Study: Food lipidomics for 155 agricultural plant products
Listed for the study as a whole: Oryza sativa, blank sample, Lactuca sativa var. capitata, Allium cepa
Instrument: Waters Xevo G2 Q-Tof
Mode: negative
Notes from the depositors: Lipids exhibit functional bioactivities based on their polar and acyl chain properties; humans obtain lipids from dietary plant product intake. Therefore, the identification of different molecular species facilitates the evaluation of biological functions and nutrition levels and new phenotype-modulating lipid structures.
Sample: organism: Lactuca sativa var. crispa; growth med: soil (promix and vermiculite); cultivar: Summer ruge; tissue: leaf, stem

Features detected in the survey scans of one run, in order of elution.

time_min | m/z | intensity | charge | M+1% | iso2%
4.91 | 197.811 | 4.6e2 | - | - | -
4.91 | 144.882 | 3.4e2 | - | - | -
4.91 | 761.617 | 4.2e2 | - | - | -
4.92 | 672.565 | 2.6e2 | - | - | -
4.92 | 833.604 | 6.4e2 | - | - | -
4.92 | 651.470 | 6.4e2 | - | - | -
4.92 | 913.668 | 3.1e2 | - | - | -
4.93 | 831.607 | 6.2e2 | - | - | -
4.93 | 734.603 | 3.2e2 | - | - | -
4.93 | 854.611 | 2.6e2 | - | - | -
4.93 | 160.843 | 2.0e2 | - | - | -
4.93 | 857.538 | 1.6e2 | - | - | -
4.93 | 834.607 | 6.2e2 | - | - | -
4.93 | 644.536 | 2.9e2 | - | - | -
4.93 | 870.627 | 1.7e2 | - | - | -
4.94 | 654.565 | 4.4e2 | - | - | -
4.94 | 938.509 | 3.8e2 | - | - | -
4.94 | 694.459 | 3.1e2 | - | - | -
4.94 | 797.610 | 2.3e2 | - | - | -
4.94 | 912.658 | 6.5e2 | - | - | -
4.94 | 697.486 | 3.7e2 | - | - | -
4.94 | 947.584 | 2.7e2 | - | - | -
4.94 | 845.656 | 6.2e2 | - | - | -
4.94 | 857.607 | 4.8e2 | - | - | -
4.94 | 696.468 | 4.8e2 | - | - | -
4.94 | 671.552 | 4.5e2 | - | - | -
4.94 | 691.430 | 2.2e2 | - | - | -
4.94 | 778.586 | 1.5e2 | - | - | -
4.95 | 638.584 | 5.1e2 | - | - | -
4.95 | 857.620 | 4.6e2 | - | - | -
4.95 | 812.551 | 3.7e2 | - | - | -
4.95 | 805.598 | 3.0e2 | - | - | -
4.95 | 670.459 | 2.8e2 | - | - | -
4.95 | 850.614 | 2.5e2 | - | - | -
4.95 | 914.683 | 1.6e2 | - | - | -
4.95 | 971.509 | 2.0e2 | - | - | -
4.95 | 655.577 | 1.9e2 | - | - | -
4.96 | 898.584 | 2.2e2 | - | - | -
4.96 | 672.475 | 4.9e2 | - | - | -
4.96 | 639.577 | 3.6e2 | - | - | -
4.96 | 644.538 | 2.5e2 | - | - | -
4.96 | 199.807 | 2.4e2 | - | - | -
4.96 | 974.708 | 2.2e2 | - | - | -
4.96 | 819.573 | 1.9e2 | - | - | -
4.96 | 805.579 | 3.7e2 | - | - | -
4.96 | 912.529 | 2.7e2 | - | - | -
4.96 | 870.667 | 2.5e2 | - | - | -
4.96 | 884.562 | 2.4e2 | - | - | -
4.96 | 797.598 | 2.2e2 | - | - | -
4.96 | 875.611 | 1.6e2 | - | - | -
4.97 | 841.578 | 6.0e2 | - | - | -
4.97 | 533.448 | 3.4e2 | - | - | -
4.97 | 827.571 | 3.0e2 | - | - | -
4.97 | 833.524 | 2.7e2 | - | - | -
4.97 | 770.562 | 1.8e2 | - | - | -
4.97 | 144.881 | 4.1e2 | - | - | -
4.97 | 702.567 | 4.0e2 | - | - | -
4.97 | 824.546 | 3.4e2 | - | - | -
4.97 | 884.647 | 2.8e2 | - | - | -
4.97 | 715.522 | 2.6e2 | - | - | -
4.97 | 596.448 | 2.6e2 | - | - | -
4.97 | 855.522 | 2.2e2 | - | - | -
4.97 | 865.545 | 1.7e2 | - | - | -
4.98 | 697.472 | 4.5e2 | - | - | -
4.98 | 638.575 | 3.8e2 | - | - | -
4.98 | 820.553 | 3.0e2 | - | - | -
4.98 | 829.584 | 2.5e2 | - | - | -
4.98 | 996.707 | 4.2e2 | - | - | -
4.98 | 813.549 | 1.8e2 | - | - | -
4.98 | 490.473 | 1.8e2 | - | - | -
4.99 | 804.573 | 6.4e2 | - | - | -
4.99 | 951.515 | 4.6e2 | - | - | -
4.99 | 800.549 | 4.3e2 | - | - | -
4.99 | 828.575 | 4.7e2 | - | - | -
4.99 | 823.566 | 3.8e2 | - | - | -
4.99 | 124.051 | 2.8e2 | - | - | -
4.99 | 758.494 | 2.0e2 | - | - | -
4.99 | 938.539 | 1.7e2 | - | - | -
4.99 | 162.067 | 2.5e2 | - | - | -
4.99 | 854.545 | 1.7e2 | - | - | -
5.00 | 967.547 | 5.7e2 | - | - | -
5.00 | 831.597 | 4.9e2 | - | - | -
5.00 | 927.607 | 3.4e2 | - | - | -
5.00 | 801.550 | 2.3e2 | - | - | -
5.00 | 769.564 | 2.1e2 | - | - | -
5.00 | 791.410 | 1.9e2 | - | - | -
5.00 | 136.050 | 1.6e2 | - | - | -
5.00 | 826.569 | 5.6e2 | - | - | -
5.00 | 815.573 | 5.4e2 | - | - | -
5.00 | 856.607 | 4.6e2 | - | - | -
5.00 | 595.439 | 2.0e2 | - | - | -
5.00 | 816.565 | 1.9e2 | - | - | -
5.01 | 804.582 | 6.8e2 | - | - | -
5.01 | 182.839 | 4.7e2 | - | - | -
5.01 | 489.468 | 3.3e2 | - | - | -
5.01 | 106.042 | 1.8e2 | - | - | -
5.01 | 972.517 | 2.4e2 | - | - | -
5.01 | 322.718 | 2.1e2 | - | - | -
5.01 | 733.587 | 1.8e2 | - | - | -
5.01 | 130.044 | 1.7e2 | - | - | -
5.01 | 914.680 | 1.7e2 | - | - | -
5.01 | 691.437 | 3.7e2 | - | - | -
5.01 | 697.489 | 3.4e2 | - | - | -
5.02 | 902.680 | 2.2e2 | - | - | -
5.02 | 109.043 | 5.9e2 | - | - | -
5.02 | 669.440 | 2.1e2 | - | - | -
5.02 | 902.550 | 1.6e2 | - | - | -
5.03 | 782.575 | 5.7e2 | - | - | -
5.03 | 755.571 | 3.6e2 | - | - | -
5.03 | 129.017 | 2.7e2 | - | - | -
5.03 | 696.467 | 5.4e2 | - | - | -
5.03 | 831.589 | 3.6e2 | - | - | -
5.03 | 918.674 | 2.4e2 | - | - | -
5.03 | 1008.503 | 2.3e2 | - | - | -
5.04 | 1043.692 | 5.3e2 | 1 | 37 | -
5.04 | 943.484 | 4.5e2 | - | - | -
5.04 | 893.657 | 4.3e2 | - | - | -
5.04 | 805.579 | 3.9e2 | - | - | -
5.04 | 808.579 | 3.3e2 | - | - | -
5.04 | 733.572 | 2.8e2 | - | - | -
5.04 | 844.594 | 2.0e2 | - | - | -
5.04 | 123.055 | 1.6e2 | - | - | -
5.04 | 144.882 | 3.0e2 | - | - | -
5.04 | 928.638 | 2.9e2 | - | - | -
5.04 | 670.451 | 2.4e2 | - | - | -
5.04 | 142.883 | 2.0e2 | - | - | -
5.04 | 1600.240 | 5.1e2 | - | - | -
5.04 | 913.662 | 2.1e2 | - | - | -
5.05 | 637.507 | 5.9e2 | - | - | -
5.05 | 694.459 | 5.7e2 | - | - | -
5.05 | 833.624 | 5.0e2 | - | - | -
5.05 | 967.530 | 2.9e2 | - | - | -
5.05 | 913.699 | 2.2e2 | - | - | -
5.05 | 819.555 | 2.0e2 | - | - | -
5.05 | 772.582 | 6.5e2 | - | - | -
5.05 | 829.670 | 5.6e2 | - | - | -
5.05 | 942.638 | 3.6e2 | - | - | -
5.05 | 890.656 | 2.1e2 | - | - | -
5.05 | 714.510 | 2.1e2 | - | - | -
5.06 | 830.604 | 6.7e2 | - | - | -
5.06 | 993.535 | 2.6e2 | - | - | -
5.06 | 485.287 | 2.0e2 | - | - | -
5.06 | 829.552 | 1.8e2 | - | - | -
5.06 | 803.569 | 5.0e2 | - | - | -
5.06 | 694.449 | 4.4e2 | - | - | -
5.06 | 638.515 | 2.6e2 | - | - | -
5.07 | 843.593 | 7.0e2 | - | - | -
5.07 | 944.509 | 4.5e2 | - | - | -
5.07 | 144.884 | 4.3e2 | - | - | -
5.07 | 951.525 | 3.4e2 | - | - | -
5.07 | 968.551 | 3.1e2 | - | - | -
5.07 | 697.477 | 2.4e2 | - | - | -
5.07 | 984.556 | 2.2e2 | - | - | -
5.07 | 849.591 | 2.0e2 | - | - | -
5.07 | 900.691 | 2.1e2 | - | - | -
5.07 | 912.652 | 1.7e2 | - | - | -
5.08 | 796.584 | 5.4e2 | 1 | 74 | -
5.08 | 824.538 | 3.0e2 | - | - | -
5.08 | 197.808 | 2.9e2 | - | - | -
5.08 | 816.579 | 2.8e2 | - | - | -
5.08 | 755.563 | 1.9e2 | - | - | -
5.08 | 848.589 | 1.8e2 | - | - | -
5.09 | 926.606 | 5.7e2 | - | - | -
5.09 | 804.578 | 4.9e2 | - | - | -
5.09 | 896.620 | 3.8e2 | - | - | -
5.09 | 967.539 | 3.4e2 | 1 | 63 | -
5.09 | 768.557 | 2.8e2 | - | - | -
5.09 | 801.550 | 2.5e2 | - | - | -
5.09 | 897.640 | 2.0e2 | - | - | -
5.09 | 187.941 | 1.6e2 | - | - | -
5.09 | 856.598 | 3.1e2 | - | - | -
5.09 | 597.454 | 3.0e2 | - | - | -
5.09 | 826.559 | 4.1e2 | 1 | 71 | -
5.09 | 793.543 | 2.2e2 | - | - | -
5.09 | 124.053 | 1.5e2 | - | - | -
5.10 | 836.628 | 4.9e2 | - | - | -
5.10 | 845.649 | 4.5e2 | 1 | 57 | -
5.10 | 952.525 | 3.5e2 | - | - | -
5.10 | 991.526 | 3.3e2 | - | - | -
5.10 | 320.714 | 1.9e2 | - | - | -
5.10 | 945.491 | 1.7e2 | - | - | -
5.10 | 106.041 | 2.3e2 | - | - | -
5.11 | 896.612 | 5.5e2 | - | - | -
5.11 | 841.589 | 4.1e2 | - | - | -
5.11 | 870.672 | 1.9e2 | - | - | -
5.11 | 792.528 | 1.6e2 | - | - | -
5.11 | 673.473 | 2.3e2 | - | - | -
5.12 | 835.631 | 5.6e2 | - | - | -
5.12 | 637.519 | 3.7e2 | - | - | -
5.12 | 1001.550 | 5.3e2 | 1 | 88 | -
5.12 | 827.573 | 5.1e2 | - | - | -
5.12 | 856.611 | 3.0e2 | - | - | -
5.12 | 940.564 | 2.9e2 | - | - | -
5.12 | 837.628 | 2.2e2 | - | - | -
5.12 | 160.842 | 2.0e2 | - | - | -
5.12 | 148.051 | 1.9e2 | - | - | -
5.12 | 144.878 | 1.7e2 | - | - | -
5.12 | 868.605 | 1.5e2 | - | - | -
5.12 | 829.576 | 3.7e2 | - | - | -
5.12 | 824.552 | 2.9e2 | - | - | -
5.12 | 697.491 | 2.7e2 | - | - | -
5.12 | 800.547 | 2.7e2 | - | - | -
5.12 | 857.629 | 2.5e2 | - | - | -
5.12 | 803.559 | 2.4e2 | - | - | -
5.13 | 195.813 | 3.9e2 | - | - | -
5.13 | 121.040 | 3.5e2 | - | - | -
5.13 | 992.536 | 2.9e2 | - | - | -
5.13 | 877.619 | 2.3e2 | - | - | -
5.13 | 849.594 | 2.0e2 | - | - | -
5.13 | 672.474 | 4.6e2 | - | - | -
5.13 | 199.804 | 2.8e2 | - | - | -
5.13 | 816.581 | 2.1e2 | - | - | -
5.14 | 885.547 | 7.0e2 | - | - | -
5.14 | 669.454 | 3.9e2 | - | - | -
5.14 | 627.563 | 3.8e2 | - | - | -
5.14 | 182.840 | 1.7e2 | - | - | -
5.15 | 142.883 | 2.3e2 | - | - | -
5.15 | 766.585 | 3.4e2 | - | - | -
5.18 | 832.438 | 2.6e2 | - | - | -
5.22 | 195.810 | 5.1e2 | - | - | -
5.22 | 197.808 | 5.0e2 | - | - | -
5.22 | 320.714 | 3.4e2 | - | - | -
5.25 | 1071.387 | 6.8e2 | 1 | 37 | -
5.25 | 1424.982 | 5.8e2 | - | - | -
5.25 | 1004.572 | 3.0e2 | - | - | -
5.25 | 931.497 | 2.5e2 | - | - | -
5.25 | 1069.381 | 1.9e2 | - | - | -
5.26 | 1081.406 | 6.3e2 | 1 | 63 | -
5.26 | 1012.561 | 1.6e2 | - | - | -
5.28 | 941.696 | 4.3e2 | - | - | -
5.28 | 980.541 | 3.0e2 | - | - | -
5.28 | 967.546 | 2.3e2 | - | - | -
5.28 | 1033.578 | 2.2e2 | - | - | -
5.30 | 1022.532 | 6.9e2 | - | - | -
5.30 | 1003.563 | 5.3e2 | - | - | -
5.30 | 1006.531 | 4.9e2 | - | - | -
5.30 | 144.883 | 4.0e2 | - | - | -
5.30 | 939.154 | 2.3e2 | - | - | -
5.32 | 1008.549 | 3.2e2 | - | - | -
5.32 | 694.466 | 2.0e2 | - | - | -
5.32 | 965.524 | 2.0e2 | - | - | -
5.33 | 671.474 | 5.5e2 | - | - | -
5.33 | 927.694 | 2.8e2 | - | - | -
5.33 | 968.564 | 1.9e2 | - | - | -
5.33 | 1060.579 | 1.8e2 | - | - | -
5.34 | 810.612 | 2.9e2 | - | - | -
5.34 | 928.702 | 2.8e2 | - | - | -
5.35 | 926.670 | 2.8e2 | - | - | -
5.35 | 1047.720 | 1.7e2 | - | - | -
5.36 | 109.043 | 4.9e2 | - | - | -
5.36 | 951.516 | 4.7e2 | - | - | -
5.36 | 814.554 | 4.3e2 | - | - | -
5.36 | 669.453 | 4.0e2 | - | - | -
5.36 | 195.812 | 3.3e2 | - | - | -
5.36 | 910.661 | 2.7e2 | - | - | -
5.36 | 803.558 | 2.0e2 | - | - | -
5.36 | 987.530 | 4.2e2 | - | - | -
5.36 | 1037.572 | 3.4e2 | - | - | -
5.36 | 797.591 | 3.3e2 | - | - | -
5.36 | 107.025 | 1.6e2 | - | - | -
5.36 | 519.443 | 6.7e2 | 1 | 41 | -
5.36 | 740.631 | 4.4e2 | - | - | -
5.36 | 870.629 | 3.9e2 | - | - | -
5.36 | 714.588 | 3.2e2 | - | - | -
5.36 | 741.619 | 2.7e2 | - | - | -
5.36 | 1050.534 | 2.6e2 | - | - | -
5.36 | 890.675 | 2.6e2 | - | - | -
5.36 | 687.594 | 1.6e2 | - | - | -
5.37 | 753.574 | 6.3e2 | - | - | -
5.37 | 858.615 | 4.1e2 | - | - | -
5.37 | 724.621 | 3.8e2 | - | - | -
5.37 | 1012.577 | 2.9e2 | - | - | -
5.37 | 199.806 | 2.9e2 | - | - | -
5.37 | 322.713 | 2.3e2 | - | - | -
5.37 | 868.620 | 6.8e2 | - | - | -
5.37 | 320.719 | 2.8e2 | - | - | -
5.37 | 811.609 | 2.8e2 | - | - | -
5.37 | 826.561 | 2.7e2 | - | - | -
5.39 | 743.623 | 6.7e2 | 1 | 64 | -
5.39 | 707.511 | 6.6e2 | - | - | -
5.39 | 672.471 | 4.3e2 | - | - | -
5.39 | 981.547 | 1.7e2 | - | - | -
5.40 | 756.622 | 5.2e2 | - | - | -
5.40 | 739.627 | 4.2e2 | - | - | -
5.40 | 856.605 | 3.1e2 | - | - | -
5.42 | 734.576 | 5.5e2 | - | - | -
5.42 | 780.604 | 4.4e2 | - | - | -
5.42 | 726.626 | 3.1e2 | - | - | -
5.42 | 828.583 | 1.5e2 | - | - | -
5.44 | 884.640 | 5.8e2 | - | - | -
5.44 | 978.690 | 5.5e2 | - | - | -
5.44 | 708.617 | 5.2e2 | - | - | -
5.44 | 806.618 | 5.1e2 | - | - | -
5.44 | 486.470 | 5.1e2 | - | - | -
5.44 | 750.643 | 4.7e2 | - | - | -
5.44 | 781.611 | 3.6e2 | - | - | -
5.44 | 804.583 | 3.0e2 | - | - | -
5.44 | 844.466 | 1.7e2 | - | - | -
5.46 | 725.614 | 4.1e2 | - | - | -
5.46 | 857.617 | 4.0e2 | - | - | -
5.46 | 697.481 | 2.9e2 | - | - | -
5.46 | 769.451 | 2.7e2 | - | - | -
5.46 | 974.714 | 4.7e2 | - | - | -
5.46 | 859.609 | 3.7e2 | - | - | -
5.46 | 827.613 | 2.5e2 | - | - | -
5.47 | 751.626 | 6.6e2 | - | - | -
5.47 | 840.582 | 4.4e2 | - | - | -
5.47 | 487.467 | 3.0e2 | - | - | -
5.47 | 858.617 | 3.9e2 | - | - | -
5.47 | 694.462 | 3.4e2 | - | - | -
5.47 | 810.604 | 3.2e2 | - | - | -
5.47 | 883.587 | 2.2e2 | - | - | -
5.48 | 767.622 | 4.9e2 | - | - | -
5.48 | 623.479 | 2.5e2 | - | - | -
5.48 | 954.625 | 2.4e2 | - | - | -
5.49 | 856.704 | 5.6e2 | - | - | -
5.49 | 920.682 | 4.6e2 | - | - | -
5.49 | 696.467 | 3.0e2 | - | - | -
5.49 | 953.522 | 1.8e2 | - | - | -
5.50 | 489.434 | 5.5e2 | - | - | -
5.50 | 919.678 | 3.8e2 | - | - | -
5.50 | 989.478 | 3.2e2 | - | - | -
5.50 | 1599.216 | 3.0e2 | - | - | -
5.52 | 996.579 | 4.0e2 | - | - | -
5.52 | 707.511 | 2.1e2 | - | - | -
5.53 | 1011.563 | 2.5e2 | - | - | -
5.53 | 1001.571 | 2.5e2 | - | - | -
5.53 | 855.655 | 2.4e2 | - | - | -
5.53 | 1031.555 | 1.9e2 | - | - | -
5.55 | 956.523 | 6.6e2 | 1 | 46 | -
5.55 | 531.439 | 6.3e2 | - | - | -
5.55 | 987.559 | 6.3e2 | 1 | 83 | -
5.55 | 1021.571 | 1.5e2 | - | - | -
5.57 | 1007.535 | 3.9e2 | - | - | -
5.57 | 981.556 | 3.4e2 | - | - | -
5.57 | 961.562 | 3.1e2 | - | - | -
5.58 | 696.471 | 4.6e2 | - | - | -
5.58 | 322.713 | 2.5e2 | - | - | -
5.58 | 863.664 | 2.4e2 | - | - | -
5.59 | 1005.712 | 3.8e2 | 1 | 69 | -
5.59 | 924.630 | 3.6e2 | - | - | -
5.59 | 868.613 | 3.3e2 | - | - | -
5.59 | 136.055 | 2.6e2 | - | - | -
5.59 | 826.560 | 1.8e2 | - | - | -
5.60 | 672.477 | 6.0e2 | - | - | -
5.60 | 894.662 | 5.5e2 | 1 | 58 | -
5.60 | 979.559 | 3.1e2 | - | - | -
5.61 | 889.670 | 2.3e2 | - | - | -
5.62 | 695.462 | 5.9e2 | - | - | -
5.62 | 873.616 | 5.7e2 | - | - | -
5.62 | 676.586 | 5.3e2 | - | - | -
5.62 | 802.573 | 5.1e2 | - | - | -
5.62 | 638.603 | 4.8e2 | - | - | -
5.62 | 669.637 | 4.0e2 | - | - | -
5.62 | 686.618 | 4.7e2 | - | - | -
5.62 | 706.605 | 4.3e2 | - | - | -
5.62 | 142.882 | 1.6e2 | - | - | -
5.63 | 884.651 | 4.9e2 | - | - | -
5.63 | 122.035 | 1.6e2 | - | - | -
5.65 | 125.040 | 3.1e2 | - | - | -
5.65 | 862.469 | 3.1e2 | - | - | -
5.65 | 814.550 | 2.8e2 | - | - | -
5.65 | 741.648 | 2.7e2 | - | - | -
5.69 | 860.468 | 7.0e2 | - | - | -
5.69 | 753.641 | 5.5e2 | - | - | -
5.69 | 781.632 | 5.1e2 | - | - | -
5.69 | 772.638 | 2.3e2 | - | - | -
5.71 | 785.644 | 4.2e2 | - | - | -
5.71 | 912.668 | 2.9e2 | - | - | -
5.77 | 573.495 | 6.6e2 | - | - | -
5.77 | 601.484 | 4.9e2 | - | - | -
5.77 | 106.040 | 2.6e2 | - | - | -
5.77 | 831.631 | 2.2e2 | - | - | -
5.77 | 1125.686 | 2.0e2 | - | - | -
5.78 | 694.449 | 4.1e2 | - | - | -
5.78 | 669.450 | 3.8e2 | - | - | -
5.78 | 981.717 | 3.3e2 | - | - | -
5.78 | 1027.732 | 3.2e2 | - | - | -
5.78 | 148.054 | 1.6e2 | - | - | -
5.79 | 842.601 | 4.7e2 | - | - | -
5.79 | 322.717 | 2.2e2 | - | - | -
5.80 | 695.463 | 7.0e2 | - | - | -
5.80 | 885.645 | 3.3e2 | - | - | -
5.80 | 897.672 | 5.1e2 | - | - | -
5.80 | 672.465 | 3.6e2 | - | - | -
5.80 | 934.711 | 2.8e2 | - | - | -
5.80 | 495.486 | 2.6e2 | - | - | -
5.80 | 1090.718 | 2.6e2 | - | - | -
5.80 | 142.878 | 2.5e2 | - | - | -
5.80 | 984.699 | 2.3e2 | - | - | -
5.80 | 1126.687 | 2.3e2 | - | - | -
5.81 | 873.627 | 4.8e2 | - | - | -
5.81 | 1065.717 | 4.2e2 | - | - | -
5.81 | 902.557 | 4.0e2 | - | - | -
5.81 | 1063.716 | 3.8e2 | - | - | -
5.81 | 669.443 | 4.6e2 | - | - | -
5.81 | 602.512 | 3.5e2 | - | - | -
5.81 | 940.698 | 2.8e2 | - | - | -
5.81 | 840.587 | 1.9e2 | - | - | -
5.82 | 912.650 | 5.3e2 | - | - | -
